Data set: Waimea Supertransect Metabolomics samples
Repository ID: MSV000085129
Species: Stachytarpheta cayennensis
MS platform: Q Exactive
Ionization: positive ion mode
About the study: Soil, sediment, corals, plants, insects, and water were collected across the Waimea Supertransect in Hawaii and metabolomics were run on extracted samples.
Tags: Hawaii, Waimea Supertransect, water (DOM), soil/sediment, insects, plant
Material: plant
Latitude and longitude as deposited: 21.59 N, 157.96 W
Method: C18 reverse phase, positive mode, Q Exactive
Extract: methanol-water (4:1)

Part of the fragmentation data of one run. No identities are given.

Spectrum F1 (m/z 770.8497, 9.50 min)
(90.9770,56), (105.0106,5), (158.9638,67), (226.9288,6), (226.9510,100), (309.8787,8), (362.9254,15), (459.0655,4)

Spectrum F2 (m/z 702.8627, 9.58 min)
(90.9771,45), (158.9639,59), (226.9512,100), (362.9259,12)

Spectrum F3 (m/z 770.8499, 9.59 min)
(90.9771,55), (158.9639,60), (226.9509,100), (362.9249,12), (430.9147,6)

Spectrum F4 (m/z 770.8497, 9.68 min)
(90.9771,51), (158.9639,69), (226.9511,100), (362.9264,12)

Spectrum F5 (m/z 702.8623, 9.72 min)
(90.9771,55), (158.9639,65), (226.9512,100), (362.9253,12)

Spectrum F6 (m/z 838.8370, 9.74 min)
(90.9771,54), (158.9640,72), (226.9512,100), (362.9255,20), (430.9139,10)

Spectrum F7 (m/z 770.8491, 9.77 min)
(90.9771,51), (158.9639,59), (226.9512,100), (362.9263,11), (430.9139,5)

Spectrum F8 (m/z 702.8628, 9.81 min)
(90.9771,52), (158.9639,66), (226.9512,100), (362.9257,12)

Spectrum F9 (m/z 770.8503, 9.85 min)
(90.9771,47), (158.9639,66), (226.9511,100), (362.9250,14)

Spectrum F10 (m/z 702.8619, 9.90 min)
(90.9770,50), (158.9639,65), (226.9512,100), (362.9259,12)

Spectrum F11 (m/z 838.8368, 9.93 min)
(90.9771,48), (158.9640,63), (226.9512,100), (362.9253,18), (430.9152,12)

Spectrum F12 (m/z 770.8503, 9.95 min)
(90.9771,52), (158.9639,71), (226.9512,100), (362.9251,16), (430.9131,7)

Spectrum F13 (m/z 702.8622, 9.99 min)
(90.9770,49), (158.9639,63), (226.9511,100), (362.9256,12)

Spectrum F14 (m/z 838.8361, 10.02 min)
(90.9771,48), (158.9639,62), (226.9512,100), (362.9265,18), (430.9131,7)

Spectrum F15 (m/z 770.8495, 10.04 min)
(90.9770,51), (158.9639,70), (226.9512,100), (362.9279,12), (430.9138,5)

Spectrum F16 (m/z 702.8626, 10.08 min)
(90.9770,56), (158.9638,62), (226.9510,100), (362.9255,13)

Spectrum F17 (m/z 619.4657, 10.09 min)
(75.0225,5), (240.8867,6), (266.1715,17), (283.2625,67), (335.1946,31), (335.2288,7), (354.3013,10), (369.1943,9), (494.9161,6), (526.9023,6), (619.4664,100)

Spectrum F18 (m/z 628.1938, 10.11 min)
(91.0577,27), (149.0448,13), (167.0551,9), (223.0632,53), (225.0425,32), (227.0217,8), (268.9777,17), (281.0506,12), (285.0091,62), (297.0825,4), (299.0611,37), (341.0171,5), (355.0692,100), (359.0279,19), (371.1007,20), (429.0887,7)

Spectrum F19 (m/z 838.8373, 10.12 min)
(90.9770,44), (158.9638,65), (226.9510,100), (362.9254,17), (430.9138,8)

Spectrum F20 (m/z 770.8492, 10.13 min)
(90.9771,55), (158.9640,65), (226.9512,100), (362.9251,16), (430.9117,6)

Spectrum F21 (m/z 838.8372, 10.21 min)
(90.9771,50), (158.9638,61), (226.9511,100), (362.9259,18), (430.9156,9)

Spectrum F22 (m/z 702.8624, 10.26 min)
(90.9770,52), (158.9639,69), (226.9511,100), (362.9255,14)

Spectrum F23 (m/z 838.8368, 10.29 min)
(90.9770,51), (158.9639,62), (226.9511,100), (294.9410,4), (362.9255,14), (430.9130,10)

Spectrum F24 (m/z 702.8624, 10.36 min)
(90.9770,49), (158.9639,63), (226.9512,100), (362.9254,13)

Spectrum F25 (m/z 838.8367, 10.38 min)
(90.9770,52), (158.9639,77), (226.9511,100), (362.9249,15), (430.9126,11)

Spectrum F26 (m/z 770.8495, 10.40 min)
(90.9770,50), (158.9639,65), (226.9511,100), (362.9264,11), (430.9151,4)

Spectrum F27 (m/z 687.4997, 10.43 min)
(131.0858,6), (161.0962,6), (161.1321,13), (175.0755,6), (175.1119,5), (185.1323,9), (189.1270,8), (203.1428,21), (213.1272,21), (231.1376,100)

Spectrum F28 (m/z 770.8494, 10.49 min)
(90.9771,54), (158.9639,62), (226.9512,100), (362.9263,13), (430.9123,5)

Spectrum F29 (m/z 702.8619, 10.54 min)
(90.9771,49), (158.9639,66), (226.9512,100), (362.9261,11)

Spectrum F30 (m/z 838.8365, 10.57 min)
(90.9770,56), (158.9639,77), (226.9511,100), (294.9386,6), (362.9255,16), (430.9114,11)

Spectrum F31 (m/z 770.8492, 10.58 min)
(90.9771,54), (158.9639,75), (226.9510,100), (362.9269,15), (430.9142,6)

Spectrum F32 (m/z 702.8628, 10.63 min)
(90.9770,57), (158.9638,70), (226.9511,100), (362.9255,12)

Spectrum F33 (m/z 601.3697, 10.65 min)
(123.0586,5), (229.0499,6), (245.0777,15), (348.0141,6), (361.1486,6), (512.1346,6), (517.5865,6), (569.3417,20), (601.3703,100)

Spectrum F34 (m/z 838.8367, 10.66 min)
(90.9771,41), (158.9638,59), (226.9282,6), (226.9509,100), (362.9253,22), (430.9142,11)

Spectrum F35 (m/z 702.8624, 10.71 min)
(90.9771,51), (158.9639,63), (226.9512,100), (362.9255,12)

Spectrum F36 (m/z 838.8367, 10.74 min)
(90.9769,48), (158.9639,60), (226.9511,100), (362.9258,17), (430.9146,8)

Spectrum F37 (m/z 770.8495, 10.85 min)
(90.9770,46), (158.9640,65), (226.9512,100), (362.9254,11), (430.9138,4)

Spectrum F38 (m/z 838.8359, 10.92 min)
(90.9771,41), (91.9488,4), (158.9640,58), (160.0652,4), (226.9290,7), (226.9511,100), (226.9718,7), (290.2131,4), (362.9270,15), (429.1987,5), (430.9105,11), (497.9891,4)

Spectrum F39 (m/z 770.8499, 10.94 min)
(90.9771,53), (158.9639,70), (226.9513,100), (362.9268,12), (430.9112,4)

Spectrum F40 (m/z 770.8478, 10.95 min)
(90.9771,55), (158.9639,67), (226.9512,100), (294.9376,4), (362.9247,17)

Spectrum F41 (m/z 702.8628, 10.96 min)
(90.9770,56), (158.9639,64), (226.9511,100), (362.9250,12)

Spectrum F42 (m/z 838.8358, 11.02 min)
(90.9771,49), (91.9492,5), (158.9638,64), (226.9511,100), (250.9956,5), (362.9256,22), (430.9119,9), (780.8750,5)

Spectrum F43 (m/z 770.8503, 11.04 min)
(90.9770,49), (91.9506,6), (158.9637,66), (226.9510,100), (260.2400,4), (362.9263,12), (430.9122,6)

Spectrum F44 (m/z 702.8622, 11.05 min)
(90.9771,50), (158.9639,69), (226.9512,100), (362.9256,10)

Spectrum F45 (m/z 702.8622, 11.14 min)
(90.9770,54), (158.9639,64), (226.9511,100), (362.9261,11)

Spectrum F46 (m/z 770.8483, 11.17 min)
(90.9770,49), (91.9473,4), (158.9639,69), (226.9511,100), (362.9263,10), (430.9157,5), (612.6097,4), (762.5945,4), (766.2202,4)

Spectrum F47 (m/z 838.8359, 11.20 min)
(90.9770,49), (111.9606,6), (158.9637,57), (216.7641,4), (226.9510,100), (309.8906,8), (323.1925,6), (362.9253,12), (430.9124,11), (445.0760,5), (699.6457,6), (712.5425,6), (803.6017,6)

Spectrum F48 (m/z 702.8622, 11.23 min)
(90.9771,56), (158.9638,72), (226.9513,100), (362.9250,13)

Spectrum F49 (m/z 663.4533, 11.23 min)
(104.9589,6), (106.8907,6), (327.0772,47), (345.7388,7), (383.1387,45), (439.2015,66), (495.2653,100), (551.3257,64), (553.0720,8), (607.3898,27)

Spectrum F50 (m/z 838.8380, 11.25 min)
(90.9771,40), (158.9638,66), (226.9512,100), (362.9256,16), (430.9111,6), (462.8326,5), (539.1323,5), (705.2264,5), (822.7159,5)

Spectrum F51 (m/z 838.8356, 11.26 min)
(90.9771,47), (158.9639,68), (216.1078,4), (219.1387,4), (226.9513,100), (272.2552,5), (309.8679,5), (309.8997,6), (362.9256,13), (430.9113,6), (716.6086,5), (720.1119,5)
